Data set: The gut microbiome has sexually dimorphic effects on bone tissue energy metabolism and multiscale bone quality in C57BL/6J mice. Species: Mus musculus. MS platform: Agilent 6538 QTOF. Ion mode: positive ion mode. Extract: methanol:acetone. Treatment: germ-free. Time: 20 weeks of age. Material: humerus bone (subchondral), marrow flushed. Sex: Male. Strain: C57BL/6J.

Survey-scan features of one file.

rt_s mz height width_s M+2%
1406 626.838 2.9e3 79 -
1406 786.826 2.6e3 25 -
1408 1042.789 6.6e3 67 -
1408 1100.746 3.5e3 78 -
1408 787.831 3.0e3 131 -
1408 349.176 2.4e3 16 -
1409 431.913 2.7e3 33 -
1409 635.874 2.2e3 12 -
1410 896.787 5.4e3 94 -
1410 948.804 3.4e3 79 -
1410 558.852 3.0e3 48 -
1410 719.843 3.0e3 116 -
1410 854.815 2.9e3 93 -
1410 227.158 2.5e3 52 -
1413 1178.760 4.2e3 65 -
1413 1314.731 2.8e3 40 -
1413 1006.753 2.1e3 25 -
1414 1032.760 4.2e3 67 -
1414 139.117 4.0e3 23 -
1414 734.812 2.6e3 18 -
1414 990.788 2.2e3 25 -
1416 880.817 3.7e3 71 -
1416 295.147 3.5e3 98 -
1418 268.257 2.4e3 10 -
1420 1382.719 2.1e3 7 -
1421 166.128 6.4e3 44 -
1421 1110.776 5.0e3 64 -
1421 474.934 2.4e3 37 -
1421 771.845 2.3e3 40 -
1423 162.992 4.8e3 46 -
1425 744.839 5.1e3 14 -
1425 126.969 2.8e3 12 -
1427 231.058 2.9e3 16 -
1427 447.894 2.6e3 22 -
1428 515.882 2.5e3 27 -
1428 289.155 2.3e3 26 -
1431 227.037 2.2e3 12 -
1432 404.905 5.1e3 10 -
1433 598.842 2.1e3 23 -
1433 922.800 1.7e3 22 -
1435 133.956 2.5e3 41 -
1436 870.779 2.0e3 16 -
1436 389.243 1.9e3 14 -
1436 499.901 1.7e3 10 -
1438 558.852 2.5e3 22 -
1440 162.992 4.8e3 10 -
1440 336.918 4.3e3 7 -
1440 786.826 1.7e3 12 -
1442 404.912 5.8e3 12 -
1442 839.832 1.7e3 26 -
1442 124.175 1.4e3 14 -
1443 298.971 3.5e3 8 -
1444 744.839 3.6e3 26 -
1444 169.168 2.0e3 11 -
1446 162.996 5.6e3 59 -
1446 139.117 4.2e3 8 -
1447 188.026 1.9e3 8 -
1447 771.845 1.5e3 10 -
1448 116.102 2.4e3 11 -
1450 126.973 3.1e3 5 -
1451 192.155 2.0e3 15 -
1453 166.133 3.5e3 25 -
1454 336.918 4.1e3 14 -
1457 298.965 3.7e3 16 -
1458 651.855 2.3e3 11 -
1459 254.244 2.0e3 12 -
1459 102.215 1.7e3 15 -
1461 162.992 6.6e3 18 -
1461 744.848 3.8e3 18 -
1461 102.239 1.6e3 14 -
1462 349.176 2.0e3 42 -
1462 102.243 1.5e3 14 -
1462 102.250 1.4e3 8 -
1463 474.934 1.9e3 12 -
1468 102.229 1.8e3 11 -
1470 102.215 1.8e3 7 -
1472 583.873 2.3e3 40 -
1473 540.878 4.4e3 11 -
1473 343.216 2.0e3 7 -
1473 369.258 1.7e3 12 -
1473 102.306 1.5e3 14 -
1478 111.088 2.8e3 40 -
1478 331.204 1.8e3 33 -
1480 288.150 1.7e3 7 -
1484 291.110 1.9e3 12 -
1484 273.160 1.8e3 11 -
1484 284.907 1.6e3 8 -
1485 111.091 2.4e3 16 -
1485 217.077 2.4e3 14 -
1487 162.996 6.7e3 33 -
1492 678.892 1.6e3 7 -
